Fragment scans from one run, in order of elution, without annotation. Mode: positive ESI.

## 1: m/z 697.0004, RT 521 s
Top, 50-100%:
117.0948, 175.1360, 389.2503, 447.2933, 505.3342, 563.3758, 693.4532, 693.7858
High, 15-50%:
621.4182, 679.4620

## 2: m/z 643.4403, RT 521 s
Top, 50-100%:
640.4115, 640.9126
High, 15-50%:
640.0827, 641.4147
Mid, 4-15%:
117.0957, 389.2507, 447.2950, 505.3345, 640.7475, 641.9188

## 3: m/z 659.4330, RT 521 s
Top, 50-100%:
659.4330
Mid, 4-15%:
117.0958, 175.1356, 389.2484, 447.2931, 484.2950, 505.3383, 563.3763, 621.4203, 655.3861

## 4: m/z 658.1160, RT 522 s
Top, 50-100%:
654.7571, 655.0933
High, 15-50%:
117.0952, 389.2539, 447.2943, 505.3336, 654.4220, 655.4265
Mid, 4-15%:
563.3788, 621.4188

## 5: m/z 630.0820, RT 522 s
Top, 50-100%:
630.0818
High, 15-50%:
355.0703
Mid, 4-15%:
117.0946, 223.0651, 299.0631, 356.0727, 389.2522, 447.2936, 505.3343, 563.3769

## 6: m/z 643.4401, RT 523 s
Top, 50-100%:
640.4116, 640.9100
High, 15-50%:
639.7480, 640.0835, 641.4163
Mid, 4-15%:
117.0951, 389.2491, 447.2926, 640.7515, 641.9207

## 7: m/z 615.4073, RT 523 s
Top, 50-100%:
615.4066
Mid, 4-15%:
117.0940, 175.1366, 389.2511, 447.2905, 505.3327, 563.3735
Low, 0-4%:
133.0889, 331.2072, 349.1831

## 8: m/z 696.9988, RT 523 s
Top, 50-100%:
693.4553, 693.7903, 694.1240
High, 15-50%:
694.4587
Mid, 4-15%:
117.0952, 175.1355, 389.2515, 447.2945, 505.3345, 694.7913

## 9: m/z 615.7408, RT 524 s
Top, 50-100%:
615.7397
Mid, 4-15%:
117.0942, 175.1352, 389.2503, 447.2909, 505.3323, 563.3726
Low, 0-4%:
133.0886, 331.2082, 349.1877

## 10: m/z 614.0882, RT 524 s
Top, 50-100%:
447.2905, 610.7302, 611.0668, 611.3929
High, 15-50%:
117.0953, 389.2499, 505.3321, 563.3797, 610.4012, 611.8925

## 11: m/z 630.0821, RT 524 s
Top, 50-100%:
630.0813
High, 15-50%:
355.0710
Mid, 4-15%:
117.0949, 175.1364, 223.0653, 299.0642, 389.2536, 447.2913, 505.3333, 563.3783

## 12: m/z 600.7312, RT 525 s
Top, 50-100%:
600.7299
Mid, 4-15%:
117.0936, 389.2506, 447.2930, 505.3332, 563.3749
Low, 0-4%:
313.1994, 331.2101, 595.3650, 598.3969

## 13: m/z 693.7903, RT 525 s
Top, 50-100%:
693.7893
Mid, 4-15%:
117.0947, 175.1362, 389.2523, 447.2917, 505.3332, 563.3798, 621.4169
Low, 0-4%:
133.0894, 177.1162

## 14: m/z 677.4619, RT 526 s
Top, 50-100%:
673.7703, 674.1056, 674.4459
High, 15-50%:
117.0945, 133.0881, 175.1357, 447.2897, 673.9542, 674.2062, 674.7730

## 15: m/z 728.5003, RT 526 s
Top, 50-100%:
728.4991
Mid, 4-15%:
117.0944, 447.2926, 505.3358, 563.3759
Low, 0-4%:
175.1354, 186.1268, 389.2514, 621.4180, 679.4594

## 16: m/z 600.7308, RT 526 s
Top, 50-100%:
600.7308
Mid, 4-15%:
117.0957, 133.0902, 313.2004, 331.2122, 389.2505, 425.2656, 447.2936, 505.3371, 563.3759

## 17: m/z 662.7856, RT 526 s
Top, 50-100%:
659.4322, 659.7639
High, 15-50%:
87.0489, 117.0947, 175.1357, 447.2925, 659.0950, 659.6970, 660.1022, 660.4413

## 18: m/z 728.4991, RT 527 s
Top, 50-100%:
728.4986
Mid, 4-15%:
117.0951, 389.2510, 447.2933, 505.3348
Low, 0-4%:
175.1359, 186.1271, 563.3748, 621.4174, 679.4601

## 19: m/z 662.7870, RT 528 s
Top, 50-100%:
659.4293, 659.7644
High, 15-50%:
87.0481, 117.0946, 175.1358, 389.2507, 447.2928, 505.3373, 659.0967, 660.0984

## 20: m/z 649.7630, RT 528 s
Top, 50-100%:
649.7627
Mid, 4-15%:
117.0941, 389.2508, 447.2932, 505.3321, 563.3768
Low, 0-4%:
133.0900, 175.1352, 393.2082, 625.3759

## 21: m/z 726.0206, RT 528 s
Top, 50-100%:
117.0947, 175.1356, 389.2498, 447.2912, 505.3333, 563.3763, 621.4147, 722.8047, 723.1400, 723.4775

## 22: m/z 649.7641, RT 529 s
Top, 50-100%:
649.7623
Mid, 4-15%:
117.0948, 389.2526, 447.2948, 505.3333, 563.3772, 621.4187
Low, 0-4%:
175.1356, 393.2113, 625.3729

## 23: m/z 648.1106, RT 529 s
Top, 50-100%:
644.7537, 645.0889
High, 15-50%:
117.0946, 175.1360, 389.2492, 447.2920, 505.3360, 621.4152, 644.4229, 645.4224

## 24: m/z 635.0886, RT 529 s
Top, 50-100%:
635.0881
Mid, 4-15%:
117.0950, 389.2485, 447.2904, 505.3329, 632.1588, 632.4233, 632.9295
Low, 0-4%:
563.3760, 621.4204

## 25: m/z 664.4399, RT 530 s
Top, 50-100%:
664.4391
Mid, 4-15%:
87.0496, 117.0947, 175.1355, 313.1993, 389.2505, 447.2938, 505.3347, 563.3749, 621.4207

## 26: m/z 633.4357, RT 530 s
Top, 50-100%:
447.2909, 630.0782, 630.4119
High, 15-50%:
117.0944, 175.1366, 389.2495, 505.3330, 563.3785, 629.7443, 630.7503

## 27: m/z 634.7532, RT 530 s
Top, 50-100%:
634.7530
High, 15-50%:
632.4286
Mid, 4-15%:
117.0946, 389.2504, 447.2908, 505.3327, 563.3732, 621.4177, 632.1594, 632.9315

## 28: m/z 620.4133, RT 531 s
Top, 50-100%:
620.4114
Mid, 4-15%:
389.2540, 447.2938, 505.3376, 617.4048, 617.9080
Low, 0-4%:
117.0951, 175.1361, 331.2117, 563.3765

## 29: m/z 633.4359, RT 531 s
Top, 50-100%:
630.0789, 630.4113
High, 15-50%:
117.0946, 175.1357, 389.2506, 447.2920, 505.3300, 629.7462, 630.7494, 633.4340

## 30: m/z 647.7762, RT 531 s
Top, 50-100%:
644.4188, 644.7542
High, 15-50%:
644.0869, 645.0873, 645.4212
Mid, 4-15%:
175.1362, 389.2517, 447.2905, 505.3346, 645.7558

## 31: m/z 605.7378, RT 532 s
Top, 50-100%:
605.7374
Mid, 4-15%:
117.0948, 389.2508, 447.2921, 505.3336, 603.4111
Low, 0-4%:
175.1348, 313.1993, 435.2558, 563.3749

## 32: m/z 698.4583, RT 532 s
Top, 50-100%:
698.4597
Mid, 4-15%:
87.0489, 355.0704, 695.9697, 696.2200, 696.4700, 696.7220
Low, 0-4%:
117.0948, 133.0891, 299.0621

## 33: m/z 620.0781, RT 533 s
Top, 50-100%:
620.0786
High, 15-50%:
617.4074, 617.9107
Mid, 4-15%:
117.0950, 313.1985, 389.2525, 447.2949, 505.3350, 563.3760, 618.4111

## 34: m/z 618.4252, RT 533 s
Top, 50-100%:
615.0677, 615.4048
High, 15-50%:
614.7306, 615.7368, 616.0742
Mid, 4-15%:
117.0945, 175.1362, 389.2530, 447.2927, 505.3365

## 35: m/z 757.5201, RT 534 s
Top, 50-100%:
757.5205
Mid, 4-15%:
117.0946, 175.1355, 389.2523, 447.2934, 505.3344, 563.3757, 621.4200, 679.4616
Low, 0-4%:
737.5019

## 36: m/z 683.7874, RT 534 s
Top, 50-100%:
683.7864
Mid, 4-15%:
117.0951, 133.0891, 389.2493, 447.2930, 505.3345, 563.3755, 621.4167, 679.4586
Low, 0-4%:
680.4606

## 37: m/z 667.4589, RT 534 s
Top, 50-100%:
664.1023, 664.4383
High, 15-50%:
117.0948, 175.1350, 389.2513, 505.3348, 663.7662, 664.7719, 665.1020, 665.4368

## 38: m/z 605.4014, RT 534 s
Top, 50-100%:
605.4019
Mid, 4-15%:
117.0953, 175.1345, 331.2110, 389.2536, 447.2930, 505.3342, 603.4088
Low, 0-4%:
313.1999, 563.3762

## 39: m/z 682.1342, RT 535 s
Top, 50-100%:
678.4449, 678.7770, 679.1122, 679.4520
High, 15-50%:
117.0941, 389.2506, 447.2928, 505.3329, 621.4189, 680.4667

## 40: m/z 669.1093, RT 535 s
Top, 50-100%:
669.1085
Mid, 4-15%:
117.0943, 175.1350, 389.2508, 447.2917, 505.3292, 563.3743, 621.4157
Low, 0-4%:
469.2872, 625.3784

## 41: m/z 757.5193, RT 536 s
Top, 50-100%:
757.5184
Mid, 4-15%:
117.0943, 175.1350, 389.2502, 447.2924, 505.3343, 563.3743, 621.4176, 679.4586, 737.5005

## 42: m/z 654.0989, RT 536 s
Top, 50-100%:
654.0986
Mid, 4-15%:
117.0937, 175.1353, 389.2474, 447.2873, 505.3304, 563.3714, 621.4167
Low, 0-4%:
133.0888, 639.3908

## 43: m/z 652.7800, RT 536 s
Top, 50-100%:
649.4245, 649.7581
High, 15-50%:
117.0943, 389.2519, 447.2904, 505.3300, 563.3714, 649.0875, 650.0952, 650.4233

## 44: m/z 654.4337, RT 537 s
Top, 50-100%:
654.4332
Mid, 4-15%:
117.0940, 389.2481, 447.2902, 505.3294, 563.3729, 621.4128
Low, 0-4%:
175.1356, 476.2984, 639.3920

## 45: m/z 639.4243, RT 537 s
Top, 50-100%:
639.4232
Mid, 4-15%:
117.0939, 175.1350, 389.2512, 447.2929, 505.3354, 563.3762, 637.1854, 637.4314, 637.6814

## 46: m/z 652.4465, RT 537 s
Top, 50-100%:
649.0908, 649.4238
High, 15-50%:
117.0944, 389.2484, 447.2889, 505.3322, 648.7557, 649.7598, 650.0929
Mid, 4-15%:
621.4146

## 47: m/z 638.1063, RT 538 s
Top, 50-100%:
634.7487, 635.0867
High, 15-50%:
389.2502, 447.2916, 505.3332, 563.3752, 634.4138, 635.4138, 635.6629, 635.9138

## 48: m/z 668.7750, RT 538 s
Top, 50-100%:
668.7750
Mid, 4-15%:
117.0945, 157.1255, 175.1350, 331.2127, 389.2507, 447.2914, 505.3342, 563.3740, 621.4132

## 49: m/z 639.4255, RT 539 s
Top, 50-100%:
639.4244
Mid, 4-15%:
117.0946, 389.2518, 447.2930, 505.3359, 563.3775, 621.4174, 637.4330, 637.6805
Low, 0-4%:
363.1999

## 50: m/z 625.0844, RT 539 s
Top, 50-100%:
625.0838
Mid, 4-15%:
389.2527, 447.2938, 505.3337
Low, 0-4%:
117.0932, 175.1367, 313.2003, 331.2102, 563.3778, 621.4189

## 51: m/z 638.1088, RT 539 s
Top, 50-100%:
634.7507, 635.0843
High, 15-50%:
117.0949, 389.2493, 447.2941, 505.3368, 563.3800, 634.4171, 635.4175, 635.9143

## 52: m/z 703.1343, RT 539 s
Top, 50-100%:
703.1339
Mid, 4-15%:
117.0945, 133.0886
Low, 0-4%:
89.0636, 157.1251, 166.0934, 175.1363, 177.1149, 447.2948, 477.3052

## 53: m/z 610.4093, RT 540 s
Top, 50-100%:
610.4091
Mid, 4-15%:
117.0947, 389.2511, 447.2926, 505.3343
Low, 0-4%:
313.1995, 391.2324, 439.2809, 468.3004, 563.3789

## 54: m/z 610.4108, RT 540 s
Top, 50-100%:
610.4100
Mid, 4-15%:
117.0951, 389.2504, 447.2928, 505.3340
Low, 0-4%:
175.1366, 313.2014, 410.2574, 468.3025, 563.3794

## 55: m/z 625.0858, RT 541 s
Top, 50-100%:
625.0849
Mid, 4-15%:
117.0949, 389.2537, 447.2932, 505.3354, 563.3755, 621.4190
Low, 0-4%:
175.1356, 331.2072, 461.2963

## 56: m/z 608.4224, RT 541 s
Top, 50-100%:
605.0669, 605.4019, 605.7355
High, 15-50%:
117.0947, 175.1361, 389.2519, 447.2941, 505.3352, 563.3743, 606.0734

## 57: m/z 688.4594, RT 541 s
Top, 50-100%:
688.4590
Mid, 4-15%:
684.9633, 685.2160, 685.4627
Low, 0-4%:
117.0952, 175.1360, 447.2945, 563.3785, 685.7177, 685.9681

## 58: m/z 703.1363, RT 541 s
Top, 50-100%:
703.1350
Mid, 4-15%:
117.0947, 389.2514, 447.2923, 505.3350, 563.3783
Low, 0-4%:
133.0893, 175.1365, 621.4185, 679.4616

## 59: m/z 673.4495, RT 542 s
Top, 50-100%:
673.4482
Mid, 4-15%:
117.0949, 133.0898, 175.1350, 389.2477, 447.2917, 621.4171
Low, 0-4%:
505.3330, 563.3751, 671.9352

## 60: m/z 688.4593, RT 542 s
Top, 50-100%:
688.4583
Mid, 4-15%:
117.0942, 389.2520, 447.2918, 505.3351, 563.3777, 684.9639, 685.2134, 685.4620, 685.7126

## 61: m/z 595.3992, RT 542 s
Top, 50-100%:
595.3989
Mid, 4-15%:
117.0957, 389.2531, 447.2925
Low, 0-4%:
371.2404, 446.2864, 475.3072, 505.3354, 563.3796, 579.3714

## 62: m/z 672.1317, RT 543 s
Top, 50-100%:
668.7753, 669.1085, 669.4426
High, 15-50%:
117.0943, 175.1358, 389.2527, 447.2895, 505.3310, 621.4199, 668.4404

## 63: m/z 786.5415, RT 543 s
Top, 50-100%:
786.5420
Mid, 4-15%:
117.0950, 389.2524, 447.2922, 505.3346, 563.3773, 783.8773
Low, 0-4%:
621.4203, 679.4621, 783.5383

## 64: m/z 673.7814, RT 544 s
Top, 50-100%:
673.7813
Mid, 4-15%:
117.0944, 389.2468, 447.2873, 505.3281, 563.3691
Low, 0-4%:
175.1357, 349.1828, 409.2648, 621.4136

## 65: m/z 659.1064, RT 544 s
Top, 50-100%:
659.1058
Mid, 4-15%:
447.2925, 505.3348
Low, 0-4%:
117.0940, 175.1354, 389.2514, 483.3010, 563.3762, 621.4186, 653.4077

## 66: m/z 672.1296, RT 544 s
Top, 50-100%:
668.7728, 669.1068
High, 15-50%:
117.0943, 175.1355, 389.2501, 447.2891, 505.3319, 563.3728, 668.4368, 669.4399

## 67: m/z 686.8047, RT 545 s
Top, 50-100%:
683.1128, 683.4449, 683.7839, 684.9634, 685.2111
High, 15-50%:
117.0947, 175.1349, 389.2512, 447.2898, 563.3738

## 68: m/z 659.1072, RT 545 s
Top, 50-100%:
659.1066
Mid, 4-15%:
117.0947, 389.2510, 447.2927, 505.3345, 563.3770, 621.4182
Low, 0-4%:
175.1355, 371.2423, 653.4085

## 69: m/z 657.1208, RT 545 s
Top, 50-100%:
653.7624, 654.0975, 654.4326
High, 15-50%:
389.2509, 447.2935, 505.3342, 563.3749, 621.4185, 653.4232, 654.7714

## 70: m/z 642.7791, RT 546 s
Top, 50-100%:
639.4211, 639.7585
High, 15-50%:
117.0941, 389.2518, 447.2949, 505.3336, 563.3755, 639.0875, 640.0931, 640.4182

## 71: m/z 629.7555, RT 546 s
Top, 50-100%:
629.7560
Mid, 4-15%:
389.2527, 447.2930, 627.9042, 628.1582
Low, 0-4%:
117.0942, 175.1358, 505.3346, 621.4199, 626.6781

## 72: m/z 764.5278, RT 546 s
Top, 50-100%:
764.5281
Mid, 4-15%:
117.0946, 409.2680, 438.2875, 447.2930, 467.3100, 496.3312, 525.3503, 737.5016, 761.1638

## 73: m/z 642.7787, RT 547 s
Top, 50-100%:
639.4217, 639.7570
High, 15-50%:
117.0945, 389.2516, 447.2909, 505.3341, 563.3784, 621.4203, 639.0849, 640.0908

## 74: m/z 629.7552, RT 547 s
Top, 50-100%:
629.7551
Mid, 4-15%:
389.2510, 447.2928, 505.3350, 627.9093, 628.1584
Low, 0-4%:
117.0943, 175.1356, 563.3747, 621.4177

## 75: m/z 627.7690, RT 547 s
Top, 50-100%:
624.4113, 624.7459, 625.0811
High, 15-50%:
117.0942, 389.2523, 447.2921, 505.3343, 563.3763, 621.4167, 625.4131

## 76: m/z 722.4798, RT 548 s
Top, 50-100%:
722.4810
Mid, 4-15%:
117.0953, 133.0887
Low, 0-4%:
115.0791, 389.2508, 447.2922, 505.3379, 563.3770, 621.4169, 679.4611

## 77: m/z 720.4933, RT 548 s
Top, 50-100%:
716.8027, 717.1355, 717.4728, 717.8090
High, 15-50%:
99.0843, 117.0945, 175.1365, 233.1775, 563.3753, 718.1406

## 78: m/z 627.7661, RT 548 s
Top, 50-100%:
624.4098, 624.7453
High, 15-50%:
117.0943, 389.2509, 447.2907, 505.3326, 563.3727, 621.4157, 625.0789, 625.4113

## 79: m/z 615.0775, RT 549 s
Top, 50-100%:
615.0776
Mid, 4-15%:
117.0938, 389.2505, 447.2920, 505.3330
Low, 0-4%:
175.1344, 405.2467, 417.2654, 463.2854, 563.3719

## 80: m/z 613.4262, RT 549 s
Top, 50-100%:
117.0938, 175.1348, 389.2505, 446.2838, 447.2910, 505.3296, 563.3762, 610.0721, 610.4069, 611.3867

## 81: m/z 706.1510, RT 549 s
Top, 50-100%:
702.4576, 702.7941, 703.1288, 704.4688
High, 15-50%:
117.0947, 175.1349, 447.2899, 505.3262, 563.3735, 703.4616

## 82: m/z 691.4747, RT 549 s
Top, 50-100%:
688.1176, 688.4521
High, 15-50%:
117.0936, 175.1350, 389.2474, 447.2889, 505.3272, 679.4560, 687.7816, 688.7884

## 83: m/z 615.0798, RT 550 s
Top, 50-100%:
615.0797
Mid, 4-15%:
389.2507, 447.2917, 563.3750
Low, 0-4%:
117.0950, 175.1366, 313.1984, 417.2672, 446.2862, 505.3353

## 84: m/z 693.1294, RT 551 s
Top, 50-100%:
693.1297
Mid, 4-15%:
117.0946, 175.1353, 389.2488, 447.2906, 505.3308, 563.3732, 621.4127
Low, 0-4%:
418.2559, 679.4585

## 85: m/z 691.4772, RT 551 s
Top, 50-100%:
688.1205, 688.4536
High, 15-50%:
117.0944, 389.2498, 447.2892, 505.3313, 563.3715, 621.4179, 687.7874, 688.7910

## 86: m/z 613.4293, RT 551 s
Top, 50-100%:
389.2515, 447.2924, 505.3337, 563.3723, 610.0725, 610.4073
High, 15-50%:
117.0943, 405.2456, 463.2866, 611.3902

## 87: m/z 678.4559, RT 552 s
Top, 50-100%:
678.4560
Mid, 4-15%:
117.0950, 389.2516, 447.2956, 505.3345, 563.3787
Low, 0-4%:
175.1363, 396.2439, 621.4188, 653.4086

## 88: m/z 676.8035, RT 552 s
Top, 50-100%:
673.4475, 673.7807, 673.9579, 674.2059, 674.4576
High, 15-50%:
117.0948, 389.2530, 447.2936, 673.1108, 674.1185

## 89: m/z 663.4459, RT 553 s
Top, 50-100%:
663.4460
Mid, 4-15%:
117.0945, 389.2513, 447.2950, 505.3377, 563.3760
Low, 0-4%:
133.0890, 175.1361, 432.2752, 621.4175

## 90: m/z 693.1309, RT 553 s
Top, 50-100%:
693.1312
Mid, 4-15%:
117.0950, 175.1354, 389.2473, 447.2905, 505.3316, 563.3712, 621.4168, 679.4595
Low, 0-4%:
418.2576

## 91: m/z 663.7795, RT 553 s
Top, 50-100%:
663.7793
Mid, 4-15%:
117.0948, 389.2532, 447.2934, 505.3342
Low, 0-4%:
175.1353, 432.2711, 461.2916, 563.3763, 621.4189

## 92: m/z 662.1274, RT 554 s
Top, 50-100%:
658.7707, 659.1042
High, 15-50%:
117.0950, 175.1360, 389.2495, 447.2934, 505.3354, 563.3763, 658.4337, 659.4397

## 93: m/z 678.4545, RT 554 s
Top, 50-100%:
678.4548
Mid, 4-15%:
117.0946, 175.1357, 389.2515, 447.2953, 505.3357, 563.3784, 621.4185
Low, 0-4%:
409.2678, 512.3252

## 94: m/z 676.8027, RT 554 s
Top, 50-100%:
673.1091, 673.4453, 673.7792, 673.9577, 674.2065, 674.4553
High, 15-50%:
117.0949, 389.2515, 447.2962, 505.3363

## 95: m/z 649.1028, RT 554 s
Top, 50-100%:
649.1042
Mid, 4-15%:
389.2518, 447.2945, 505.3328, 621.4194
Low, 0-4%:
117.0946, 410.2586, 439.2791, 468.3007, 563.3774

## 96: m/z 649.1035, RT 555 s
Top, 50-100%:
649.1035
Mid, 4-15%:
117.0944, 389.2520, 447.2932, 505.3334, 563.3771, 621.4193
Low, 0-4%:
175.1355, 409.2678, 623.4008

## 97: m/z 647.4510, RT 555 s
Top, 50-100%:
447.2921, 505.3344, 644.0934, 644.4290
High, 15-50%:
117.0945, 175.1362, 389.2515, 563.3757, 621.4174, 644.7634

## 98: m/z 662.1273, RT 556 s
Top, 50-100%:
447.2917, 658.7708, 659.1024
High, 15-50%:
117.0949, 175.1346, 389.2525, 505.3336, 563.3756, 621.4185, 658.4333

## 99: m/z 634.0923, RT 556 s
Top, 50-100%:
634.0919
Mid, 4-15%:
389.2508, 447.2924, 505.3352, 563.3771, 631.4121, 631.6645, 631.9141, 632.1635
Low, 0-4%:
175.1358

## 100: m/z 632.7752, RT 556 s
Top, 50-100%:
117.0939, 389.2516, 447.2916, 505.3322, 563.3757, 621.4173, 629.4191, 629.7570
High, 15-50%:
463.2866, 630.0933

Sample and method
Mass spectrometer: impact
Study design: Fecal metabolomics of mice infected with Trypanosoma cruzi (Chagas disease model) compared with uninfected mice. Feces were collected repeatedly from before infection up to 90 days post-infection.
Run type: pooled QC
Method: LC-MS C18 positive ESI, maXis Impact
Tags: Chagas, fecal, Trypanosoma cruzi
